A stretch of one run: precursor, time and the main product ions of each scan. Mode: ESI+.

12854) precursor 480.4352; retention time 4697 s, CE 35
(337.2238 27)
(338.3511 23)
(339.3578 100)
(462.2327 7)

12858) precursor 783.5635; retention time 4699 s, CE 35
(440.1307 27)
(454.2440 39)
(483.9746 29)
(503.4368 80)
(504.8149 33)
(513.3668 59)
(521.4535 54)
(522.5132 35)
(570.0485 49)
(602.4974 80)
(617.2028 30)
(622.5536 40)
(652.0888 56)
(691.2136 77)
(704.0728 35)
(738.3534 58)
(748.8977 100)
(766.0359 85)

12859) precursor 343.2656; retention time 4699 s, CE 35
(307.2734 4)
(314.2889 10)
(315.3839 4)
(325.2758 100)

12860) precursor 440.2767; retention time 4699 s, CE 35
(268.2860 3)
(270.8076 2)
(299.2313 70)
(335.2863 3)
(348.3102 2)
(404.4643 4)
(422.2325 100)

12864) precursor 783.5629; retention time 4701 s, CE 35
(263.2152 22)
(385.4322 32)
(426.4869 16)
(503.4263 20)
(504.3436 27)
(520.3647 13)
(521.5280 41)
(522.2070 16)
(580.3419 21)
(604.4868 28)
(611.6281 24)
(622.6876 17)
(631.1371 14)
(652.0901 26)
(719.1306 24)
(722.7553 25)
(741.3288 39)
(766.5772 100)

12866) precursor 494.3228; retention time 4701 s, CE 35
(184.0032 35)
(476.3156 100)

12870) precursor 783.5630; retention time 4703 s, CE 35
(292.8805 84)
(426.2142 48)
(450.2063 42)
(503.4974 41)
(521.6289 82)
(585.9922 75)
(587.4701 49)
(621.9275 53)
(634.2774 58)
(655.2060 56)
(670.5524 39)
(718.2446 47)
(726.3069 51)
(727.5657 100)
(738.0779 61)
(766.2267 78)
(766.8728 66)
(775.1064 81)

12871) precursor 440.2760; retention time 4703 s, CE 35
(299.3574 58)
(379.2175 4)
(404.3162 2)
(422.2305 100)

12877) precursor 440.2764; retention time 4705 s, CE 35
(299.2305 70)
(379.2255 8)
(422.1880 100)
(430.8404 3)

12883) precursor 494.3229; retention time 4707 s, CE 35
(184.0540 35)
(476.3305 100)

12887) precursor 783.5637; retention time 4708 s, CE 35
(403.2957 33)
(422.9436 19)
(424.8746 16)
(433.4717 20)
(441.3161 31)
(447.5406 19)
(503.2465 45)
(519.2796 20)
(539.2570 25)
(633.1728 21)
(638.4853 22)
(647.7250 28)
(651.2584 43)
(701.1080 41)
(723.2814 16)
(733.9827 19)
(765.1787 100)
(765.8475 32)

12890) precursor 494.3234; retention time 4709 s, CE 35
(184.0916 33)
(476.3744 100)

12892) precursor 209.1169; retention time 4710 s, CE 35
(168.0520 36)
(176.9788 7)
(181.0983 11)
(194.0082 100)

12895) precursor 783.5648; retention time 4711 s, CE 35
(271.1045 25)
(398.0821 21)
(403.1610 25)
(409.3922 26)
(423.9996 39)
(465.0949 34)
(503.4349 100)
(521.2781 93)
(595.5042 34)
(602.6745 29)
(611.2985 24)
(625.5506 21)
(651.1481 46)
(656.9636 25)
(718.8117 34)
(747.3419 69)
(751.1660 20)
(765.2101 28)

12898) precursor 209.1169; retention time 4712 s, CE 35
(168.0444 39)
(177.0227 7)
(181.0001 11)
(194.0168 100)

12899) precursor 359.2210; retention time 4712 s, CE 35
(106.0278 3)
(176.1473 2)
(177.1078 3)
(178.0557 6)
(189.2225 3)
(245.1713 4)
(246.2073 3)
(258.1815 3)
(259.1425 5)
(260.2255 28)
(286.0042 7)
(303.1867 3)
(304.2950 8)
(314.6610 3)
(324.1497 15)
(341.3981 100)
(342.2115 83)
(350.7554 3)

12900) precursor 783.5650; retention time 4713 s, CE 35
(381.2477 33)
(425.4419 32)
(427.0948 31)
(464.4503 23)
(503.4125 89)
(518.9700 32)
(521.4231 100)
(535.2964 60)
(567.5594 66)
(596.5137 63)
(599.3846 44)
(633.4587 66)
(651.2930 81)
(685.2255 26)
(711.2667 24)
(737.0690 30)
(765.1529 49)
(766.2770 24)

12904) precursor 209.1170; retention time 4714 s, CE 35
(168.0222 37)
(177.0307 8)
(181.0324 12)
(193.9819 100)

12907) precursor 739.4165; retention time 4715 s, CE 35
(280.8387 12)
(357.2962 11)
(381.2561 49)
(388.9897 14)
(403.0926 15)
(451.4254 12)
(475.1032 15)
(489.1318 17)
(492.2344 43)
(493.3646 25)
(540.8993 13)
(543.3849 17)
(565.6399 13)
(607.1541 94)
(638.6503 16)
(651.2466 20)
(653.4484 13)
(721.3050 100)

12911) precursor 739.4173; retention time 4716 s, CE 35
(240.9810 32)
(363.2396 62)
(379.9493 81)
(381.3036 90)
(407.3876 48)
(420.9377 34)
(477.2502 39)
(487.4234 38)
(503.2802 45)
(529.3447 100)
(549.7342 33)
(607.1285 53)
(609.2355 38)
(633.6636 33)
(665.4939 44)
(695.0803 39)
(703.1048 37)
(720.6470 54)

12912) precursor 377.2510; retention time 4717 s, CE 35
(137.0274 8)
(194.1820 9)
(207.0939 13)
(248.9707 8)
(274.2447 7)
(285.3437 7)
(291.1584 19)
(309.3671 38)
(312.6823 8)
(315.2951 47)
(319.3449 38)
(331.3743 17)
(341.1166 13)
(349.2463 24)
(356.3345 16)
(359.3224 100)
(368.7440 39)
(374.8941 19)

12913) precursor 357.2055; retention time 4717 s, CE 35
(137.0232 4)
(161.1076 4)
(177.0400 4)
(203.0732 4)
(213.9826 5)
(225.1812 7)
(231.2229 5)
(239.1742 6)
(241.0130 9)
(257.2952 6)
(268.9080 12)
(294.0135 8)
(310.6987 4)
(316.8087 8)
(323.3187 9)
(338.3481 100)
(339.2991 72)
(348.3553 5)

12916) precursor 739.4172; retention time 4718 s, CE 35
(313.3336 26)
(347.2650 15)
(380.8025 42)
(470.6534 29)
(491.3886 20)
(509.9094 20)
(515.1903 22)
(547.0838 18)
(563.6836 14)
(607.0208 26)
(669.3605 19)
(677.3104 20)
(683.4548 14)
(693.1726 16)
(703.1313 13)
(711.3077 13)
(712.3239 16)
(721.3608 100)

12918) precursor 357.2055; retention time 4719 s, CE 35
(131.0043 4)
(149.1208 5)
(176.9525 5)
(179.2140 4)
(198.9609 4)
(247.0172 3)
(251.9248 4)
(258.0638 6)
(268.9136 6)
(280.0584 4)
(287.1220 4)
(296.3320 14)
(298.2675 4)
(310.3475 10)
(323.0458 6)
(326.2839 6)
(338.3685 100)
(339.1502 71)

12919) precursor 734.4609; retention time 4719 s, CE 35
(237.0552 27)
(270.9023 23)
(353.7230 29)
(376.1787 26)
(454.5254 17)
(484.0453 34)
(485.3574 23)
(491.3996 100)
(520.4746 48)
(542.1478 35)
(573.4955 28)
(600.1533 21)
(639.6225 31)
(681.4980 16)
(687.6307 55)
(715.4208 53)
(716.5638 41)
(717.1848 17)

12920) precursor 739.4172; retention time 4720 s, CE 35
(339.0762 23)
(381.1689 55)
(447.2455 45)
(447.9104 29)
(464.7358 31)
(503.9822 31)
(511.4816 23)
(548.1312 74)
(588.6290 28)
(633.7745 23)
(636.2874 31)
(651.8387 23)
(684.5694 29)
(690.0811 29)
(697.7267 25)
(721.4590 42)
(722.3107 100)
(723.3058 28)

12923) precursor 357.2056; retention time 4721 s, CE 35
(149.1391 21)
(183.0548 15)
(203.1583 34)
(215.1165 25)
(239.2083 28)
(257.0015 12)
(267.1505 14)
(269.0945 61)
(281.9850 7)
(283.0628 15)
(287.2993 26)
(296.2968 27)
(313.9295 10)
(325.3192 52)
(329.1498 100)

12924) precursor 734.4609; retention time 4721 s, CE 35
(297.2089 13)
(425.2791 15)
(436.7221 27)
(484.3018 15)
(491.3586 74)
(521.3664 23)
(554.7122 26)
(571.9268 21)
(587.5441 15)
(618.2739 17)
(628.0488 18)
(639.2219 13)
(642.4085 12)
(663.2653 16)
(673.8795 13)
(675.8002 23)
(690.5834 21)
(716.0751 100)

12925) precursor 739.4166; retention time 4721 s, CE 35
(256.0015 21)
(271.2425 20)
(351.9418 26)
(396.3417 100)
(466.2088 49)
(480.2738 22)
(493.5348 26)
(523.8231 34)
(560.4876 25)
(578.6049 46)
(617.2742 30)
(639.9037 34)
(640.8900 33)
(680.4360 70)
(682.4294 49)
(696.4095 28)
(704.5865 23)
(722.5641 78)

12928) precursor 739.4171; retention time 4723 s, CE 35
(363.4413 57)
(364.2410 63)
(379.2798 43)
(394.3126 49)
(428.3676 43)
(475.3859 47)
(510.2958 66)
(516.2620 51)
(566.4826 54)
(577.9605 86)
(597.4598 37)
(608.2491 43)
(669.3747 36)
(682.6315 59)
(684.3742 48)
(697.6716 44)
(721.0001 36)
(722.3726 100)

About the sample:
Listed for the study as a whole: Petroselinum crispum, blank sample
Acquired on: LTQ-FT (Thermo Fisher Scientific)
Run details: organism: Petroselinum crispum; tissue: shoot; treatment: greenhouse grown, 34S labeled; cultivar: Paramount
Study: LC-MS analysis of parsley
